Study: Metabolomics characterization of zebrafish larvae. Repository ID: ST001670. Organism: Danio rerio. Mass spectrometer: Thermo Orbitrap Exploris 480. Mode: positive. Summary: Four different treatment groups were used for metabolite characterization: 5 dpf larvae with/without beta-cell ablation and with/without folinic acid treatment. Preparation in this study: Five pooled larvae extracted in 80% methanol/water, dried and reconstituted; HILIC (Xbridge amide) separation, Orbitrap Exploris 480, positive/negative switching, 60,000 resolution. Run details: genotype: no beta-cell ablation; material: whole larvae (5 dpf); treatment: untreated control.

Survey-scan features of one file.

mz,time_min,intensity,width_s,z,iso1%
343.086,6.62,1.0e5,7,-,-
202.034,6.63,3.6e5,8,-,-
213.187,6.63,2.4e5,5,-,-
289.176,6.63,8.0e4,6,-,-
402.130,6.64,6.5e5,5,1,18
314.208,6.64,1.2e5,8,-,-
178.123,6.64,1.1e5,14,-,-
158.084,6.65,3.9e5,5,-,-
238.077,6.65,1.3e5,4,-,-
156.040,6.66,3.2e5,6,-,-
296.149,6.66,2.8e5,5,1,20
346.055,6.66,2.0e5,7,-,-
219.076,6.66,1.4e5,7,-,-
170.060,6.66,1.3e5,7,-,-
200.105,6.66,8.7e4,6,-,-
442.183,6.68,7.7e5,6,1,26
157.076,6.68,3.3e5,8,1,12
146.060,6.68,2.8e5,8,1,12
221.092,6.68,2.0e5,5,-,-
160.037,6.68,1.8e5,6,-,-
206.094,6.68,1.6e5,6,-,-
218.128,6.68,1.5e5,7,-,-
194.092,6.68,1.3e5,6,-,-
228.098,6.68,1.0e5,14,-,-
130.065,6.68,1.0e5,5,-,-
160.076,6.68,1.0e5,6,-,-
144.081,6.68,1.0e5,8,-,-
409.186,6.68,8.8e4,5,-,-
174.112,6.68,8.1e4,32,-,-
497.163,6.69,5.5e5,6,1,19
239.090,6.69,4.0e5,7,-,-
475.180,6.69,2.5e5,6,1,17
198.062,6.69,2.2e5,9,-,-
307.144,6.69,2.2e5,5,-,-
194.067,6.69,9.4e4,7,-,-
166.094,6.70,5.3e5,7,-,-
220.083,6.70,5.2e5,7,1,11
262.119,6.70,1.1e5,5,-,-
388.135,6.70,9.8e4,5,-,-
248.077,6.70,8.9e4,7,-,-
149.060,6.71,4.7e5,7,1,11
86.096,6.71,3.2e5,3,-,-
167.083,6.71,1.9e5,7,-,-
403.172,6.71,1.7e5,5,-,-
89.731,6.71,1.2e5,13,-,-
196.047,6.71,8.9e4,7,-,-
274.176,6.71,8.1e4,6,-,-
176.113,6.72,5.6e5,7,-,-
131.049,6.72,2.0e5,7,-,-
441.136,6.72,9.1e4,4,-,-
519.220,6.73,3.9e5,5,1,22
103.054,6.73,1.9e5,7,-,-
190.086,6.73,1.4e5,7,-,-
716.206,6.73,1.4e5,7,-,-
379.149,6.73,1.4e5,6,-,-
503.162,6.73,1.1e5,4,-,-
430.162,6.73,1.1e5,11,-,-
301.096,6.73,1.1e5,7,-,-
289.103,6.73,9.1e4,7,-,-
107.049,6.73,8.6e4,7,-,-
224.092,6.74,2.8e5,7,1,14
72.081,6.74,2.5e5,22,-,-
239.113,6.74,1.4e5,7,-,-
541.202,6.74,9.3e4,5,-,-
439.169,6.74,8.5e4,6,-,-
114.066,6.75,4.3e5,16,-,-
282.049,6.75,2.0e5,5,-,-
210.050,6.75,1.1e5,6,-,-
330.060,6.75,8.7e4,24,-,-
369.113,6.75,8.6e4,5,-,-
136.087,6.77,6.8e5,4,1,9
87.100,6.77,5.8e5,3,-,-
266.075,6.77,5.6e5,5,1,12
256.114,6.77,5.3e5,5,1,8
112.051,6.77,5.0e5,7,-,-
204.044,6.77,3.9e5,6,-,-
95.115,6.77,2.1e5,16,-,-
77.091,6.77,2.0e5,15,-,-
116.071,6.77,1.4e5,20,-,-
122.081,6.77,1.2e5,28,-,-
408.180,6.77,1.2e5,16,-,-
274.055,6.77,1.2e5,6,-,-
487.179,6.77,1.2e5,4,-,-
255.111,6.77,1.0e5,5,-,-
256.090,6.78,4.5e5,10,1,14
259.086,6.78,3.1e5,7,-,-
330.202,6.78,2.9e5,11,1,25
175.119,6.78,2.3e5,14,-,-
278.096,6.78,1.9e5,5,-,-
89.107,6.78,1.7e5,23,-,-
450.245,6.78,1.1e5,3,-,-
119.055,6.78,1.0e5,6,-,-
251.137,6.78,8.4e4,4,-,-
170.129,6.78,8.2e4,36,-,-
297.102,6.79,5.0e5,7,1,11
255.119,6.79,2.4e5,5,1,13
276.181,6.79,2.1e5,5,1,19
342.170,6.79,1.2e5,5,-,-
326.193,6.79,1.1e5,4,-,-
270.120,6.80,6.2e5,7,1,10
139.119,6.80,5.9e5,14,-,-
257.075,6.80,4.7e5,4,1,9
273.048,6.80,3.3e5,3,-,-
405.123,6.80,1.5e5,4,-,-
416.261,6.80,8.0e4,5,-,-
126.066,6.81,2.4e5,5,-,-
272.099,6.81,2.3e5,8,1,12
211.069,6.81,1.9e5,5,-,-
290.135,6.81,1.7e5,9,-,-
366.187,6.81,1.0e5,5,-,-
359.229,6.81,9.1e4,6,-,-
233.150,6.81,8.6e4,7,-,-
214.093,6.81,8.0e4,11,-,-
256.104,6.82,5.4e5,5,1,10
453.194,6.82,9.3e4,5,-,-
87.044,6.83,6.4e5,2,-,-
189.087,6.83,2.3e5,5,-,-
450.105,6.83,1.3e5,7,-,-
142.620,6.84,2.6e5,8,-,-
369.123,6.84,2.6e5,5,1,18
428.124,6.86,6.6e5,5,1,20
275.160,6.86,5.0e5,5,1,13
284.233,6.86,4.8e5,10,1,19
124.024,6.86,1.8e5,47,-,-
169.036,6.86,1.5e5,4,-,-
212.197,6.86,8.1e4,15,-,-
347.117,6.87,1.9e5,7,1,16
292.053,6.87,1.4e5,5,-,-
180.102,6.87,1.3e5,5,-,-
286.086,6.87,1.2e5,4,-,-
147.115,6.87,1.2e5,5,-,-
133.061,6.88,8.1e5,5,-,-
149.080,6.88,5.5e5,6,-,-
389.203,6.88,2.5e5,5,1,18
219.134,6.88,2.3e5,7,-,-
280.090,6.88,2.1e5,5,-,-
241.082,6.88,1.7e5,5,-,-
317.230,6.88,1.5e5,18,-,-
260.161,6.88,1.5e5,5,-,-
413.141,6.88,1.2e5,5,-,-
277.097,6.88,1.0e5,5,-,-
306.081,6.89,4.8e5,5,-,-
288.112,6.89,1.7e5,5,-,-
228.129,6.89,1.1e5,4,-,-
186.112,6.89,1.0e5,5,-,-
327.072,6.89,9.2e4,4,-,-
189.123,6.90,4.4e5,7,1,13
311.098,6.90,2.8e5,5,-,-
322.055,6.90,1.6e5,5,-,-
203.139,6.91,3.8e5,9,1,12
132.109,6.91,3.2e5,7,-,-
224.092,6.91,2.7e5,7,-,-
475.276,6.91,2.1e5,5,1,33
92.110,6.91,1.3e5,7,-,-
330.141,6.91,1.1e5,3,-,-
199.144,6.91,1.1e5,9,-,-
371.084,6.91,1.1e5,9,-,-
151.075,6.91,1.0e5,5,-,-
175.071,6.91,1.0e5,3,-,-
130.086,6.91,1.0e5,9,-,-
335.132,6.92,8.1e5,5,-,-
183.062,6.92,2.4e5,32,-,-
204.028,6.92,2.0e5,5,-,-
334.128,6.92,1.6e5,7,-,-
894.480,6.92,1.2e5,5,2,100
357.113,6.92,9.8e4,5,-,-
164.057,6.94,7.8e5,7,1,12
177.078,6.94,6.8e5,7,-,-
119.082,6.94,3.5e5,5,-,-
142.035,6.94,2.8e5,45,-,-
242.051,6.94,1.5e5,5,-,-
176.075,6.94,1.3e5,5,-,-
353.119,6.94,1.2e5,3,-,-
461.261,6.94,1.1e5,3,-,-
230.139,6.94,1.0e5,5,-,-
95.060,6.94,9.2e4,5,-,-
168.102,6.94,8.8e4,3,-,-
199.999,6.94,8.2e4,18,-,-
276.071,6.95,5.5e5,7,-,-
431.250,6.95,4.2e5,5,1,30
167.070,6.95,2.0e5,5,-,-
158.129,6.95,1.8e5,14,-,-
326.208,6.95,1.7e5,7,-,-
498.242,6.95,1.4e5,6,-,-
292.044,6.95,1.4e5,8,-,-
385.183,6.95,1.3e5,5,-,-
360.213,6.95,8.1e4,3,-,-
181.028,6.96,5.5e5,43,-,-
256.141,6.96,3.6e5,3,-,-
363.153,6.96,2.8e5,4,-,-
224.125,6.96,1.3e5,4,-,-
165.065,6.96,1.1e5,7,-,-
417.136,6.97,2.9e5,6,1,25
216.081,6.97,2.5e5,4,-,-
574.287,6.97,1.9e5,8,1,30
395.168,6.97,1.8e5,3,-,-
378.137,6.97,9.8e4,9,-,-
184.045,6.97,9.5e4,13,-,-
154.097,6.97,8.0e4,3,-,-
278.065,6.98,5.8e5,5,-,-
437.189,6.98,5.3e5,5,1,17
210.062,6.98,3.5e5,7,-,-
280.078,6.98,3.3e5,5,-,-
241.106,6.98,2.6e5,5,-,-
501.193,6.98,2.6e5,3,-,-
194.068,6.98,2.4e5,7,-,-
417.151,6.98,1.9e5,4,-,-
260.076,6.98,1.5e5,6,-,-
296.055,6.98,1.4e5,9,-,-
150.065,6.98,1.4e5,3,-,-
95.060,6.98,1.2e5,9,-,-
148.043,6.98,1.1e5,5,-,-
427.156,6.98,1.0e5,3,-,-
83.060,6.98,8.4e4,5,-,-
222.098,6.99,2.4e5,5,-,-
166.051,6.99,2.0e5,33,-,-
151.058,6.99,1.4e5,9,-,-
242.186,6.99,1.2e5,9,-,-
208.047,7.00,5.7e5,5,-,-
196.083,7.00,3.4e5,5,-,-
247.058,7.01,4.8e5,6,-,-
177.143,7.01,2.6e5,9,-,-
90.055,7.01,8.0e4,7,-,-
156.072,7.02,6.2e5,6,-,-
233.186,7.02,4.5e5,4,-,-
379.170,7.02,1.6e5,3,-,-
102.055,7.02,1.4e5,7,-,-
116.107,7.04,3.6e5,5,-,-
200.077,7.04,2.0e5,4,-,-
216.054,7.04,1.6e5,3,-,-
158.012,7.04,1.5e5,34,-,-
450.133,7.04,1.5e5,4,-,-
306.049,7.04,1.3e5,12,-,-
249.181,7.04,1.0e5,5,-,-
232.049,7.04,9.9e4,5,-,-
236.163,7.05,4.9e5,4,-,-
273.121,7.05,3.9e5,5,-,-
153.055,7.05,3.5e5,7,-,-
287.062,7.05,2.1e5,4,-,-
102.128,7.05,1.3e5,7,-,-
263.197,7.05,1.1e5,4,-,-
371.084,7.05,1.1e5,4,-,-
134.035,7.05,1.0e5,5,-,-
424.120,7.05,1.0e5,4,-,-
135.027,7.05,9.0e4,5,-,-
79.029,7.05,7.9e4,7,-,-
261.181,7.06,6.2e5,4,-,-
149.060,7.06,3.9e5,5,-,-
295.129,7.06,3.6e5,8,-,-
346.055,7.06,1.2e5,11,-,-
169.093,7.06,1.1e5,5,-,-
414.140,7.06,1.0e5,4,-,-
162.076,7.07,2.2e5,7,-,-
183.077,7.08,2.1e5,7,-,-
329.182,7.08,1.3e5,7,-,-
315.177,7.08,9.6e4,7,-,-
384.129,7.09,6.2e5,9,1,28
352.103,7.09,1.6e5,5,-,-
417.150,7.09,1.4e5,3,-,-
177.055,7.09,1.2e5,7,-,-
296.084,7.10,4.5e5,5,-,-
810.133,7.10,1.3e5,5,-,-
155.154,7.10,8.8e4,14,-,-
839.187,7.11,5.1e5,5,-,-
192.109,7.11,4.8e5,7,-,-
198.068,7.11,2.9e5,5,-,-
198.110,7.11,2.6e5,3,-,-
436.186,7.11,1.8e5,4,-,-
107.049,7.11,1.6e5,3,-,-
512.308,7.11,1.3e5,15,-,-
183.071,7.11,1.3e5,5,-,-
360.213,7.11,1.1e5,7,-,-
201.095,7.11,8.5e4,4,-,-
150.112,7.13,4.7e5,4,-,-
140.002,7.13,4.0e5,41,-,-
334.140,7.13,2.3e5,5,-,-
264.072,7.13,2.2e5,5,-,-
329.065,7.13,2.1e5,5,-,-
193.072,7.13,1.8e5,5,-,-
206.081,7.13,1.7e5,5,-,-
838.185,7.13,1.6e5,3,-,-
199.078,7.13,1.5e5,4,-,-
198.017,7.13,1.5e5,3,-,-
398.020,7.13,1.5e5,3,-,-
154.072,7.13,1.3e5,5,-,-
246.207,7.13,1.3e5,3,-,-
335.092,7.13,1.3e5,8,-,-
280.049,7.13,1.2e5,5,-,-
174.113,7.14,2.3e5,6,-,-
361.139,7.14,1.7e5,5,-,-
91.054,7.14,1.6e5,7,-,-
230.044,7.14,1.3e5,5,-,-
94.045,7.14,8.1e4,29,-,-
89.107,7.14,8.0e4,5,-,-
201.123,7.14,8.0e4,7,-,-
148.004,7.15,4.4e5,6,-,-
682.140,7.15,4.2e5,3,1,33
807.155,7.15,2.3e5,3,-,-
398.034,7.15,2.1e5,5,-,-
127.022,7.15,1.8e5,4,-,-
773.076,7.15,1.7e5,5,-,-
223.108,7.15,1.5e5,7,-,-
302.211,7.15,1.4e5,13,-,-
200.197,7.15,1.2e5,6,-,-
108.011,7.15,1.1e5,5,-,-
388.035,7.15,1.1e5,3,-,-
199.144,7.15,9.5e4,6,-,-
359.123,7.15,8.6e4,8,-,-
158.154,7.16,7.9e5,5,-,-
795.169,7.16,4.8e5,5,-,-
260.161,7.16,2.8e5,6,-,-
387.036,7.16,2.0e5,4,2,32
376.051,7.16,2.0e5,3,-,-
501.066,7.16,1.9e5,3,-,-
300.108,7.16,1.7e5,9,-,-
420.180,7.16,1.7e5,6,-,-
241.102,7.16,1.6e5,7,-,-
152.057,7.16,1.5e5,22,-,-
163.978,7.16,1.4e5,5,-,-
564.230,7.16,1.1e5,3,-,-
562.250,7.16,1.0e5,3,-,-
157.064,7.16,9.5e4,3,-,-
127.019,7.16,9.3e4,4,-,-
363.155,7.16,8.4e4,4,-,-
249.115,7.17,6.1e5,5,-,-
288.075,7.17,3.4e5,7,-,-
281.113,7.17,2.8e5,5,-,-
253.033,7.17,2.6e5,5,-,-
205.071,7.17,1.9e5,9,-,-
332.182,7.17,1.4e5,7,-,-
499.144,7.17,1.1e5,3,-,-
273.144,7.18,2.9e5,5,-,-
122.093,7.18,2.8e5,5,-,-
167.048,7.18,2.7e5,45,-,-
82.053,7.18,2.5e5,16,-,-
358.136,7.18,2.5e5,5,-,-
552.106,7.18,2.3e5,4,-,-
205.120,7.18,2.2e5,5,-,-
555.824,7.18,2.1e5,4,2,64
822.228,7.18,1.8e5,4,-,-
794.166,7.18,1.6e5,5,-,-
233.077,7.18,1.1e5,3,-,-
391.158,7.18,1.1e5,3,-,-
158.045,7.18,1.1e5,3,-,-
378.134,7.19,3.6e5,4,-,-
176.055,7.19,3.2e5,5,-,-
76.088,7.19,2.2e5,6,-,-
263.087,7.19,2.0e5,4,-,-
301.089,7.19,1.9e5,3,-,-
198.037,7.19,9.3e4,4,-,-
475.240,7.20,4.0e5,4,1,25
319.100,7.20,3.5e5,4,-,-
384.115,7.20,2.0e5,3,-,-
156.032,7.20,1.8e5,5,-,-
327.130,7.20,1.4e5,3,-,-
304.114,7.20,1.3e5,3,-,-
478.157,7.20,1.2e5,4,-,-
457.112,7.20,8.8e4,4,-,-
347.094,7.22,7.5e5,5,-,-
70.065,7.22,7.3e5,2,-,-
311.124,7.22,6.4e5,4,1,14
233.150,7.22,4.4e5,5,1,14
229.105,7.22,4.1e5,7,-,-
206.066,7.22,3.2e5,4,-,-
374.131,7.22,2.9e5,3,1,16
215.018,7.22,2.6e5,5,-,-
788.367,7.22,2.6e5,4,1,45
302.121,7.22,2.5e5,3,-,-
363.126,7.22,2.1e5,3,-,-
344.182,7.22,1.9e5,7,-,-
197.078,7.22,1.8e5,5,-,-
279.156,7.22,1.7e5,7,-,-
117.029,7.22,1.7e5,5,-,-
802.383,7.22,1.7e5,3,1,37
304.010,7.22,1.6e5,5,-,-
279.101,7.22,1.6e5,5,-,-
555.277,7.22,1.6e5,4,-,-
360.126,7.22,1.5e5,4,-,-
501.230,7.22,1.5e5,3,-,-
343.160,7.22,1.4e5,3,-,-
377.242,7.22,1.2e5,6,-,-
346.197,7.22,1.2e5,3,-,-
241.085,7.22,1.1e5,3,-,-
530.246,7.22,1.1e5,3,-,-
355.012,7.22,1.0e5,3,-,-
350.102,7.22,9.0e4,3,-,-
74.024,7.22,9.0e4,6,-,-
318.123,7.22,8.9e4,3,-,-
305.098,7.23,6.4e5,3,-,-
458.225,7.23,4.8e5,4,1,27
141.066,7.23,4.8e5,11,1,10
378.205,7.23,3.9e5,4,-,-
213.123,7.23,3.9e5,5,-,-
678.342,7.23,3.7e5,3,-,-
175.108,7.23,2.5e5,5,-,-
318.166,7.23,2.3e5,5,-,-
461.224,7.23,2.3e5,3,-,-
372.151,7.23,2.3e5,3,-,-
401.061,7.23,2.1e5,3,-,-
367.128,7.23,1.9e5,4,-,-
